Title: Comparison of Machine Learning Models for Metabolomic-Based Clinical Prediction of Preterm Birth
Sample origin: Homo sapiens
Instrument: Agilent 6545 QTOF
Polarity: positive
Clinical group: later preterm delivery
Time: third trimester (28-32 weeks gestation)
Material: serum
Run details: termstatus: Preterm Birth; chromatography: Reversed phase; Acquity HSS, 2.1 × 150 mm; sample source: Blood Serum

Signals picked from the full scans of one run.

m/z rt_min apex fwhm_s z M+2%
155.106 5.62 7.8e2 5 - -
221.077 5.63 1.4e3 4 - -
235.093 5.63 9.7e2 7 - -
217.081 5.63 1.3e3 7 - -
172.027 5.63 1.1e3 4 - -
99.080 5.63 1.0e3 4 - -
238.141 5.63 9.5e2 3 - -
191.127 5.63 8.4e2 4 - -
315.155 5.63 7.3e2 4 - -
213.110 5.64 2.9e3 6 1 -
131.001 5.64 2.8e3 4 - -
210.102 5.64 2.7e3 2 2 -
275.079 5.64 2.5e3 3 - -
135.554 5.64 1.7e3 4 - -
292.069 5.64 9.4e2 4 - -
307.150 5.64 1.5e3 7 1 -
419.223 5.64 1.4e3 9 - -
167.117 5.64 1.4e3 5 - -
205.083 5.64 1.2e3 10 - -
186.221 5.64 1.0e3 5 - -
209.201 5.64 9.0e2 8 - -
265.140 5.65 2.2e3 7 - -
186.222 5.66 9.3e2 4 - -
303.119 5.66 8.6e2 4 - -
126.548 5.66 7.3e2 8 - -
291.119 5.67 9.5e2 4 - -
177.088 5.67 1.3e3 6 - -
235.130 5.68 1.6e3 4 - -
234.111 5.68 9.3e2 4 - -
128.107 5.69 1.2e3 3 - -
416.314 5.69 1.0e3 4 1 -
655.385 5.69 8.1e2 6 - -
198.148 5.70 3.5e3 3 1 -
475.206 5.71 1.7e3 3 1 -
207.158 5.72 3.9e3 3 1 -
406.063 5.72 2.7e3 3 1 -
239.125 5.72 2.3e3 5 1 -
224.185 5.72 8.6e2 3 - -
463.249 5.73 1.2e3 9 - -
287.145 5.74 2.7e3 10 1 -
192.065 5.74 1.4e3 3 - -
257.099 5.75 2.4e3 19 - -
176.070 5.75 7.1e2 4 - -
241.140 5.77 1.2e3 14 - -
397.146 5.77 8.1e2 7 - -
245.174 5.77 1.6e3 3 - -
309.226 5.77 9.1e2 6 - -
224.127 5.77 7.8e2 8 - -
355.125 5.78 1.7e3 4 1 -
301.118 5.78 1.0e3 3 - -
310.199 5.78 1.0e3 4 - -
311.109 5.78 1.0e3 4 - -
387.129 5.78 8.5e2 2 - -
210.111 5.78 2.3e3 3 - -
155.046 5.78 1.3e3 4 - -
217.081 5.78 7.9e2 4 - -
195.099 5.79 4.2e3 4 1 -
301.161 5.79 1.9e3 11 - -
246.094 5.79 8.5e2 4 - -
343.135 5.80 1.4e3 3 - -
167.106 5.80 8.2e2 5 - -
309.130 5.81 2.1e3 4 1 -
238.141 5.81 1.7e3 3 - -
507.275 5.82 1.0e3 10 - -
300.215 5.82 1.1e3 3 - -
200.128 5.83 3.7e3 3 1 -
249.109 5.83 2.6e3 5 1 -
274.140 5.83 1.8e3 4 1 -
206.114 5.83 1.3e3 3 - -
327.176 5.83 7.6e2 5 - -
291.119 5.83 8.8e2 6 - -
269.098 5.83 8.6e2 4 - -
251.088 5.83 8.0e2 8 - -
235.092 5.84 2.3e3 7 - -
112.990 5.84 9.6e2 6 - -
311.146 5.84 3.2e3 4 1 -
212.097 5.84 1.5e3 3 - -
229.077 5.84 1.1e3 6 - -
223.048 5.84 9.7e2 3 - -
321.122 5.84 9.4e2 3 - -
425.211 5.84 9.2e2 3 - -
156.067 5.84 8.0e2 5 - -
86.517 5.84 7.9e2 6 - -
208.102 5.84 7.7e2 7 - -
292.069 5.85 4.5e3 5 1 -
482.189 5.85 3.7e3 3 1 -
247.085 5.85 2.6e3 3 - -
191.128 5.85 2.5e3 3 - -
405.205 5.85 1.9e3 3 1 -
219.098 5.85 1.9e3 6 - -
155.038 5.85 1.7e3 3 - -
202.112 5.85 1.6e3 3 - -
218.087 5.85 1.5e3 3 2 -
281.097 5.85 1.2e3 3 - -
307.155 5.85 1.1e3 2 - -
290.043 5.85 1.1e3 5 - -
343.066 5.85 9.8e2 3 - -
291.050 5.85 7.2e2 4 - -
419.194 5.85 7.1e2 3 - -
99.080 5.85 5.3e3 5 1 -
434.158 5.85 2.7e3 3 1 -
188.000 5.85 2.3e3 5 - -
161.064 5.85 1.9e3 7 - -
297.171 5.85 1.3e3 3 2 -
337.093 5.85 1.0e3 3 - -
144.138 5.85 9.0e2 5 - -
202.614 5.85 7.1e2 3 - -
375.234 5.86 4.2e3 8 1 -
172.027 5.86 4.1e3 5 - -
71.085 5.86 2.5e3 5 - -
136.056 5.86 1.3e3 5 - -
295.114 5.87 7.6e2 4 - -
203.066 5.87 3.8e3 3 1 -
351.134 5.87 1.4e3 4 1 -
289.147 5.87 8.3e2 3 - -
239.124 5.88 4.6e3 6 - -
581.349 5.88 3.9e3 8 1 -
329.192 5.88 1.9e3 6 - -
194.088 5.88 1.5e3 4 - -
387.167 5.88 9.7e2 3 - -
141.091 5.88 8.9e2 4 - -
241.104 5.88 1.0e3 8 - -
265.103 5.89 9.1e2 4 - -
119.541 5.89 7.3e2 4 - -
259.151 5.89 2.8e3 4 1 -
221.114 5.91 5.6e3 4 - -
285.129 5.93 1.1e3 4 - -
299.144 5.93 1.0e3 16 - -
229.141 5.93 4.1e3 4 1 -
355.125 5.93 1.8e3 3 1 -
301.118 5.93 8.7e2 4 - -
551.302 5.93 8.5e2 9 - -
625.375 5.95 2.3e3 7 1 -
343.171 5.95 1.6e3 6 1 -
211.096 5.95 8.5e2 8 - -
149.060 5.95 2.6e3 3 - -
105.033 5.96 7.3e2 3 - -
152.016 5.96 9.3e2 4 - -
327.176 5.97 1.5e3 4 - -
289.140 5.97 9.8e2 5 - -
157.122 5.98 9.2e2 5 - -
420.263 5.99 1.3e3 9 - -
243.156 5.99 4.2e3 6 1 -
195.099 5.99 3.7e3 4 1 -
139.111 5.99 1.6e3 4 - -
209.078 5.99 1.1e3 5 - -
155.106 5.99 9.3e2 4 - -
144.138 6.00 2.1e3 4 - -
231.098 6.00 7.5e2 8 - -
262.140 6.00 1.5e3 4 - -
217.081 6.00 1.1e3 12 - -
126.549 6.00 7.7e2 6 - -
595.328 6.00 7.6e2 8 - -
318.130 6.01 1.3e3 3 - -
125.541 6.01 8.6e2 3 - -
669.401 6.02 1.3e3 7 - -
346.195 6.02 9.8e2 7 - -
188.105 6.03 9.1e2 3 - -
283.114 6.03 1.8e3 7 1 -
257.135 6.03 1.0e3 9 - -
166.123 6.03 9.5e2 4 - -
295.150 6.04 1.5e3 9 1 -
149.023 6.05 1.1e3 4 - -
271.150 6.05 5.2e3 12 1 -
295.189 6.05 4.5e3 3 1 -
181.122 6.06 2.9e3 4 - -
142.122 6.06 8.1e2 6 - -
341.155 6.06 2.0e3 6 - -
108.051 6.06 7.3e2 3 - -
177.148 6.07 1.0e3 3 - -
352.172 6.07 8.4e2 3 - -
339.153 6.07 7.3e2 3 - -
235.130 6.08 2.7e3 10 - -
111.080 6.08 2.2e3 4 - -
167.106 6.08 1.2e3 4 - -
313.161 6.09 1.7e3 8 1 -
387.197 6.09 1.5e3 6 - -
368.208 6.09 1.1e3 7 - -
261.106 6.09 1.0e3 7 - -
163.567 6.09 2.5e3 4 2 -
247.153 6.09 2.1e3 5 1 -
369.150 6.10 2.7e3 5 1 -
291.117 6.10 2.4e3 5 1 -
143.054 6.10 1.6e3 3 - -
223.093 6.10 1.3e3 6 - -
234.146 6.10 9.6e2 4 - -
317.192 6.10 1.6e3 4 - -
257.117 6.10 9.4e2 4 - -
285.100 6.10 9.2e2 4 - -
390.220 6.11 9.3e2 8 - -
315.156 6.11 4.2e3 4 1 -
172.133 6.12 1.5e3 4 - -
287.146 6.12 1.2e3 5 - -
194.115 6.12 7.5e2 3 - -
231.060 6.13 9.7e2 3 - -
255.120 6.14 2.3e3 4 1 -
192.100 6.14 8.0e2 4 - -
433.239 6.14 7.6e2 10 - -
339.176 6.15 1.5e3 6 - -
287.080 6.15 9.0e2 4 - -
